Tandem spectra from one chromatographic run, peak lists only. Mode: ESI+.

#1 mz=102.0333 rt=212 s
99.527:100
88.021:94
79.516:89
89.448:82
90.526:80
88.600:23

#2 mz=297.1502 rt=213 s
279.136:100
83.053:90
209.114:74
256.113:73
290.140:68
231.146:67
117.093:65
211.076:64
113.060:63
138.065:63
153.094:62
165.070:62
182.038:61
240.240:61

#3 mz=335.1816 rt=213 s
335.186:100
107.048:65
167.073:53
189.084:42
210.087:42
99.046:39
162.072:37
107.062:36
289.172:35
99.080:32
333.169:31
223.135:30
235.131:30
179.071:30

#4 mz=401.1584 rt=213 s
401.162:100
166.886:52
151.040:42
229.086:41
108.054:39
221.076:39
259.974:37
219.084:35
309.108:35
313.164:35
385.199:35
181.088:34
311.125:34
312.065:34

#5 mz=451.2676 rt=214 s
451.266:100
314.077:27
360.844:25
185.120:24
259.196:23
175.110:22
219.026:21
287.202:21
218.109:20
233.080:20
338.133:20
435.256:20
449.212:19
345.668:19

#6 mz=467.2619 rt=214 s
467.261:100
89.063:83
465.246:80
209.086:76
287.129:75
105.072:68
267.093:65
373.199:64
360.146:63
465.201:62
405.246:60
433.015:58
449.164:57
364.206:50

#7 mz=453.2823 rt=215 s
451.264:100
453.284:67
231.122:35
391.168:33
399.224:32
173.080:31
297.106:31
419.187:31
365.178:31
399.200:31
207.150:30
181.086:30
377.165:30
215.931:29

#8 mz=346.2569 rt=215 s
311.180:100
233.154:90
191.071:86
313.203:84
99.048:67
247.089:64
291.226:62
325.686:58
313.123:57
205.118:56
211.135:56
291.164:56
291.191:56
294.221:55

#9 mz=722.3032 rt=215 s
181.049:100
343.106:39
377.207:29
199.058:26
523.161:24
331.155:23
180.035:21
287.128:21
305.149:21
219.062:20
193.796:20
209.074:20
283.036:19
508.246:19

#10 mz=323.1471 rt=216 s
323.143:100
194.910:43
261.152:36
197.120:34
173.096:33
289.220:32
161.062:29
251.159:29
105.073:26
259.132:25
95.082:25
125.058:25
145.104:25
321.165:24

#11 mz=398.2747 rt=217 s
398.276:100
133.084:43
365.208:38
263.009:31
184.123:29
396.276:27
236.081:26
166.096:25
183.099:25
201.134:25
165.091:24
390.095:23
93.075:23
97.099:23

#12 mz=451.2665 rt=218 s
449.215:100
451.269:96
433.232:41
189.123:41
249.146:40
259.170:35
449.260:35
227.087:34
380.248:34
284.204:30
406.183:30
108.054:30
128.100:29
217.143:28

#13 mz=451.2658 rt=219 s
451.260:100
449.276:74
249.144:57
431.250:38
179.071:35
449.247:35
259.071:33
125.109:32
309.122:32
293.240:32
140.043:31
165.098:31
184.074:30
317.128:30

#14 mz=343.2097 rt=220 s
107.050:100
291.198:73
151.079:60
135.081:59
227.180:58
301.087:53
291.079:51
227.132:50
95.085:50
307.189:49
105.028:48
191.033:47
177.089:47
219.138:47

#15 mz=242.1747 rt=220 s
242.175:100
207.144:26
157.073:22
198.109:22
179.068:19
227.159:19
142.055:18
174.089:17
183.137:16
156.142:16
123.041:15
156.110:15
179.108:15
209.163:14

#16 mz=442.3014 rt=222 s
442.303:100
103.074:44
391.247:28
147.100:27
241.052:20
151.079:20
229.204:20
129.089:18
401.123:18
185.098:17
177.107:17
97.027:17
341.097:17
209.071:17

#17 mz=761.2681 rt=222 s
181.050:100
344.100:56
245.139:35
401.162:31
246.143:30
399.198:27
257.136:24
351.182:24
165.062:22
249.106:22
594.359:22
349.724:22
197.126:21
199.062:21

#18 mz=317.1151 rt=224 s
315.114:100
107.048:97
283.170:79
107.067:69
310.795:63
89.059:58
186.046:58
209.123:57
317.113:53
141.092:52
109.104:51
105.034:49
247.133:49
185.036:48

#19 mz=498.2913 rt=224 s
498.284:100
165.088:51
137.058:51
155.069:49
159.120:42
217.102:41
294.208:40
309.136:39
148.052:36
461.235:36
313.039:34
253.163:34
271.098:33
211.140:32

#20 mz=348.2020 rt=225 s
297.024:100
323.211:85
177.110:82
313.170:82
83.052:81
165.090:72
232.096:72
125.062:71
130.088:71
134.056:71
275.198:71
295.160:67
170.091:64
183.056:64

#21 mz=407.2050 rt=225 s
407.201:100
405.190:79
251.131:59
333.216:43
371.201:43
331.111:42
372.223:42
209.080:40
343.111:40
123.081:39
152.134:39
373.191:39
231.120:38
316.117:37

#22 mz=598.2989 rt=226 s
184.074:100
598.296:90
181.047:23
372.116:16
364.061:16
167.067:15
79.084:14
520.241:13
546.249:13
269.182:13
322.176:12
579.367:12
187.075:12
373.122:12

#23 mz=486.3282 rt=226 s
486.331:100
467.304:23
213.153:21
423.406:20
161.057:20
456.172:20
298.056:20
391.152:19
185.139:18
447.148:18
398.253:18
155.123:18
209.086:17
226.060:17

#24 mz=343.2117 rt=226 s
327.174:100
269.141:74
85.031:68
324.062:63
245.152:58
326.190:58
333.169:57
277.170:55
284.157:55
260.096:54
309.172:54
187.094:53
309.203:52
207.101:51

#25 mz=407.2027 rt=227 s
407.206:100
235.128:34
115.113:25
245.137:25
251.126:24
307.116:22
208.807:22
389.225:22
373.189:21
125.060:20
149.019:20
205.055:20
319.153:20
388.221:20

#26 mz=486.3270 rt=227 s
293.196:100
233.103:99
197.081:97
262.107:94
385.172:93
149.063:91
164.070:88
293.148:88
450.226:88
217.121:87
269.154:87
159.117:85
215.055:84
251.159:82

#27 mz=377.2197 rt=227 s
359.202:100
213.112:73
343.208:61
326.059:48
141.118:47
235.095:45
191.115:44
167.109:44
185.136:43
294.180:42
97.068:42
245.138:42
171.106:40
219.100:40

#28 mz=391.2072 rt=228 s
391.207:100
359.210:31
187.140:31
389.248:30
177.060:28
278.134:26
149.026:25
227.127:25
219.067:24
354.259:24
196.030:24
385.152:22
127.080:21
205.098:21

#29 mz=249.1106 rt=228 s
249.112:100
237.090:22
149.041:22
241.129:21
215.154:16
234.169:15
207.078:15
207.138:13
243.769:11
231.137:10
147.907:7
177.004:5
191.102:4

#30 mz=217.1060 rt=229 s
217.106:100
111.043:59
199.095:45
155.069:41
201.112:41
152.999:37
183.137:37
183.107:31
199.132:28
206.050:26
143.083:26
186.097:14

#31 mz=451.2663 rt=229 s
451.266:100
449.250:50
85.029:24
245.147:22
449.216:22
249.115:21
226.117:20
227.143:20
147.118:19
317.054:19
343.170:18
413.219:18
295.166:18
333.651:18

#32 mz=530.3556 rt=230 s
530.352:100
479.300:20
343.123:17
173.057:17
321.213:15
331.107:15
211.143:15
265.186:15
191.128:15
182.097:14
313.151:14
477.236:14
528.257:14
498.496:13

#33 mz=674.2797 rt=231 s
181.049:100
163.084:45
235.077:41
343.105:39
191.140:39
485.177:37
149.058:35
399.047:33
161.097:32
191.085:32
182.053:32
219.121:31
351.176:31
261.178:31

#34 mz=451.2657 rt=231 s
451.266:100
245.136:23
125.103:19
449.260:17
151.040:15
431.225:15
151.073:13
214.167:13
203.178:12
288.001:12
421.273:12
291.106:11
425.134:11
449.212:11

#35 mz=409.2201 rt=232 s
409.221:100
407.205:75
261.152:50
167.102:46
377.261:46
155.108:45
256.117:44
98.067:41
275.162:41
317.139:41
178.135:40
223.147:40
238.107:40
165.091:38

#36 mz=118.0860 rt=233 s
118.087:100
107.518:31
91.053:30

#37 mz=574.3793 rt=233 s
574.379:100
129.092:53
177.094:28
312.181:27
438.743:26
559.332:25
307.161:23
279.172:23
438.289:23
195.071:22
331.209:22
428.209:22
111.099:21
401.095:21

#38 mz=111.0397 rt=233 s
97.023:100
88.025:97
87.006:96
99.009:77
100.034:77
99.899:29

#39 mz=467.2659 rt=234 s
467.271:100
465.248:67
431.225:66
413.219:45
449.254:44
464.738:41
223.138:39
367.217:39
271.101:33
167.075:32
184.136:31
335.062:30
246.140:29
465.208:29

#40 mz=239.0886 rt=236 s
239.090:100
204.066:38
237.145:31
223.117:28
161.135:26
163.074:26
137.116:26
151.109:26
210.846:9

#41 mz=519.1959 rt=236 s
519.202:100
161.130:94
119.087:85
95.088:84
436.256:83
483.263:81
428.123:80
299.159:77
293.168:75
341.111:75
184.069:74
167.068:73
168.100:73
434.265:73

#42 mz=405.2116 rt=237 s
387.241:100
227.124:96
405.214:89
217.107:82
218.126:80
388.205:68
159.102:67
387.202:65
213.116:64
193.091:63
217.033:63
161.077:61
267.913:61
161.101:59

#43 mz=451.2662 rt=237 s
451.267:100
449.251:69
227.128:67
431.222:43
249.156:40
432.224:39
229.141:38
237.001:37
233.118:37
332.114:37
87.050:36
363.205:36
261.965:35
159.102:34

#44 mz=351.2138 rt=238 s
351.216:100
217.147:37
125.093:27
289.191:26
147.062:23
95.086:22
186.133:22
109.059:20
145.090:20
320.967:20
321.074:20
239.145:19
335.198:19
158.098:19

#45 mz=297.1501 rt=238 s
297.150:100
283.240:61
279.134:59
207.081:56
95.084:53
209.121:49
232.211:47
254.116:47
268.088:47
295.156:46
279.195:44
249.221:42
243.167:41
276.049:41

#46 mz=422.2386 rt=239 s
227.130:100
245.140:99
217.139:90
405.214:77
387.202:72
157.089:63
213.112:60
386.112:49
163.053:45
267.168:43
369.200:42
231.126:41
191.101:40
217.112:40

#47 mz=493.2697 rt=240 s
491.262:100
305.157:79
476.250:76
441.227:75
475.254:69
474.258:68
161.072:61
175.152:59
357.126:55
352.230:54
125.105:52
189.109:52
161.097:51
293.134:51

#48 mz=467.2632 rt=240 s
465.247:100
467.263:64
450.254:59
367.205:51
299.172:44
273.091:42
209.074:41
257.065:38
447.236:38
254.147:37
102.066:36
133.084:36
139.054:36
95.053:36

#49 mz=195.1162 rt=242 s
195.113:100
137.035:16
153.063:16
179.092:15
167.068:15
125.032:14
89.061:13
176.975:13
175.972:11
165.065:5
136.112:5

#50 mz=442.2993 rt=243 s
442.302:100
202.111:44
103.074:43
345.236:37
423.250:27
174.971:25
259.132:25
391.203:24
137.093:23
221.055:23
148.111:22
184.776:22
225.028:22
104.076:21

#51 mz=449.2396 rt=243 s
447.235:100
447.268:83
234.096:58
193.044:57
167.074:54
160.087:53
393.227:53
419.126:50
433.214:50
394.265:47
205.081:45
389.181:45
447.200:45
193.119:44

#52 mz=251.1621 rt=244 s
251.165:100
233.160:38
101.058:38
209.952:34
208.086:33
205.069:32
109.065:31
151.074:31
93.065:29
139.071:27
231.016:25
169.128:24
209.088:23
113.094:21

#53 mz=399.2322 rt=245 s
399.237:100
205.083:51
99.044:45
238.128:35
146.896:35
196.058:34
249.190:34
244.142:33
363.230:33
144.112:33
191.103:32
183.099:31
183.059:31
345.217:31

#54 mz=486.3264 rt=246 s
486.326:100
103.074:32
147.104:26
235.122:24
241.076:21
335.200:21
193.163:21
235.156:21
235.199:21
331.194:20
87.042:20
453.319:20
153.087:20
189.098:20

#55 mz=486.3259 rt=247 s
486.325:100
195.102:79
454.183:69
274.144:60
395.133:56
453.277:52
236.074:49
124.113:45
242.136:45
250.180:45
175.126:44
165.108:44
193.116:43
483.239:43

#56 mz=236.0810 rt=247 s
236.080:100
100.992:35
214.084:35
213.919:33
111.044:31
201.092:31
157.083:31
228.218:31
167.066:30
179.073:30
109.100:30
155.067:29
199.048:29
221.043:28

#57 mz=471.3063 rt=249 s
471.306:100
147.096:53
261.109:46
161.100:43
442.833:39
120.080:37
165.096:37
127.080:36
257.171:36
260.086:36
265.157:36
339.175:36
125.058:35
233.090:33

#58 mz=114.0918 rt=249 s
114.090:100
81.939:26
94.403:18
105.360:17

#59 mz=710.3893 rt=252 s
278.192:100
279.194:28
233.132:13
234.134:5
280.196:4

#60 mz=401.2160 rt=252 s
401.216:100
227.123:41
189.054:34
125.103:26
249.119:25
311.195:25
263.080:24
331.263:24
213.112:24
180.131:23
245.137:23
278.184:23
179.108:23
221.123:23

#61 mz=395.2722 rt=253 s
118.088:100
377.273:61
223.135:42
205.089:41
137.058:33
264.232:33
299.162:33
115.073:32
171.096:32
368.189:32
357.262:31
166.978:30
361.283:29
153.092:29

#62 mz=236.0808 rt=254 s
236.080:100
154.846:16
172.054:16
214.094:15
163.031:14
164.030:14
203.027:14
145.013:13
223.063:13
225.093:13
189.125:12
165.032:11
179.105:11
185.011:11

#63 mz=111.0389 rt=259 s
87.003:100
100.030:84
96.009:78
79.017:68
111.038:56

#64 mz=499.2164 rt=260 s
499.218:100
467.266:31
497.312:31
358.150:27
427.173:27
181.087:26
210.119:26
369.678:26
241.107:25
483.198:25
497.391:25
239.136:24
323.233:23
325.216:23

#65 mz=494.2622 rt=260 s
227.130:100
459.261:53
112.023:52
249.087:51
123.116:45
209.115:41
271.081:41
231.125:39
338.140:39
109.061:38
380.310:37
431.230:37
462.350:37
123.083:36

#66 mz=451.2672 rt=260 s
451.264:100
449.250:48
123.043:34
274.160:29
119.084:29
107.087:28
125.065:28
131.071:28
345.218:27
123.081:26
132.038:26
259.158:25
149.094:24
285.160:24

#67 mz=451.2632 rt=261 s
451.265:100
211.094:41
433.202:38
449.252:32
353.234:30
144.088:30
355.022:27
370.714:27
394.241:27
131.080:25
193.127:25
135.119:25
119.089:23
261.120:23

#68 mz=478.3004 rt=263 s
443.263:100
123.081:66
476.271:56
475.262:52
267.106:49
285.113:49
231.131:48
301.160:47
476.235:46
351.201:45
125.094:45
409.262:44
327.158:43
191.140:42

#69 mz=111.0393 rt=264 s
99.015:100
88.023:89
79.024:81
108.015:76
96.011:65
108.034:35
87.002:26
87.078:15
88.069:15

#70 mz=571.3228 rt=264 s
140.068:100
231.098:80
269.144:75
281.183:75
263.099:69
267.165:69
559.308:68
349.214:67
521.271:66
197.117:65
529.468:65
191.107:64
202.107:64
199.109:63

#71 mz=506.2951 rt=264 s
245.138:100
227.129:32
471.256:25
203.181:23
309.126:23
443.230:23
503.952:22
439.230:21
165.065:21
348.668:20
379.671:20
489.254:20
329.038:19
143.100:19

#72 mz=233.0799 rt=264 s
217.143:100
217.109:57
97.105:39
125.058:37
210.104:35
219.059:35
199.135:33
175.074:31
201.099:29
173.093:27
109.061:26
135.080:26
218.156:26
143.107:25

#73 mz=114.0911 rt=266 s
114.091:100
91.021:32

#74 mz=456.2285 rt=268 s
456.229:100
384.173:12
211.089:11
299.158:11
422.135:11
260.134:10
211.985:10
99.078:10
195.100:10
229.138:10
159.120:10
359.140:9
375.665:9
419.247:9

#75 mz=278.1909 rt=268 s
105.072:100
191.107:87
180.996:85
233.129:83
218.106:81
135.121:80
149.019:80
173.078:79
117.071:76
221.159:76
259.161:71
200.022:68
170.101:65
179.084:65

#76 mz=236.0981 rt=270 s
171.103:100
176.988:71
219.044:68
111.019:67
105.068:64
148.035:62
160.052:62
231.064:60
189.040:58
134.063:56
233.072:56
219.109:54
227.060:54
159.067:51

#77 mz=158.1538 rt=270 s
158.153:100
103.077:16
102.090:15
101.956:13
123.834:11
143.904:5
123.947:3

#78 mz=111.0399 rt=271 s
98.510:100
90.525:96
99.017:63
88.023:52
99.529:51
108.535:51
107.513:37

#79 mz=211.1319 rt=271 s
211.130:100
149.063:83
175.122:52
105.036:50
83.019:42
125.100:40
111.082:37
166.088:37
193.125:37
207.090:31
153.090:30
149.139:28
133.098:23
83.102:18

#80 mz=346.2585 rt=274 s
157.150:100
293.224:74
310.207:66
329.196:66
263.209:55
254.094:53
155.113:52
247.204:52
275.205:51
327.180:51
330.207:51
173.111:48
157.125:47
299.018:47

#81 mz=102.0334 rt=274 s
88.023:100
97.030:19
88.990:10
79.016:7

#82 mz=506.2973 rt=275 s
471.262:100
227.128:73
191.107:46
283.156:46
186.105:46
361.211:46
453.250:45
284.115:44
349.121:44
399.241:43
125.092:42
245.141:41
181.125:41
229.164:41

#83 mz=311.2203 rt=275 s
125.096:100
211.129:67
203.052:61
207.135:61
276.168:61
288.149:61
305.143:59
189.117:56
246.146:56
195.104:55
253.999:52
295.192:51
133.105:50
277.207:49

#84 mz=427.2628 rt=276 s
393.274:100
163.117:93
425.223:54
314.190:45
123.048:44
98.107:42
125.103:42
375.251:42
227.123:40
135.119:40
183.102:40
137.097:39
175.079:39
227.060:39

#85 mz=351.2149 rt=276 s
215.948:100
167.117:97
208.175:93
247.073:88
221.090:87
345.007:84
179.126:83
328.893:74
247.101:71
251.010:70
347.018:68
99.080:66
191.178:66
297.209:64

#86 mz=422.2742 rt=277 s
369.224:100
411.735:78
280.134:75
235.177:74
341.232:69
369.295:69
193.118:66
263.138:66
401.684:66
269.144:62
321.197:61
238.147:60
211.132:57
287.148:57

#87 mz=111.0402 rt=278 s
87.011:100
88.021:92
96.010:89
79.015:64
98.945:41
99.901:39
74.972:20

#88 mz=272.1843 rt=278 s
255.160:100
195.139:75
256.162:33
196.141:21
272.185:19
195.068:16
211.083:15
159.115:14
209.152:13
213.086:13
110.103:13
139.075:13
211.137:13
235.086:12

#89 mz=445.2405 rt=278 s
411.234:100
411.271:88
240.136:69
429.247:65
284.228:59
409.216:58
144.124:57
227.124:57
121.100:56
333.169:55
239.127:54
413.771:53
167.114:51
101.058:50

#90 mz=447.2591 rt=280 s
429.248:100
241.143:77
245.138:76
259.153:60
121.099:57
227.127:46
411.236:46
352.192:40
171.102:40
427.236:38
376.323:37
203.128:36
207.104:36
139.114:33

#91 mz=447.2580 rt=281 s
133.065:100
413.250:16
429.245:16
445.313:12
134.074:11
283.170:11
411.237:11
297.132:10
138.130:10
261.149:10
151.109:9
99.045:8
193.080:8
127.074:8

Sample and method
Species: Homo sapiens
MS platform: maXis
Material: skin swab
Clinical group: healthy
Method: C18 reverse phase, ESI positive, maXis
Extract: ethanol-water (1:1)
Title: Metabolites of psoriasis vs healthy skin Pilot study
Repository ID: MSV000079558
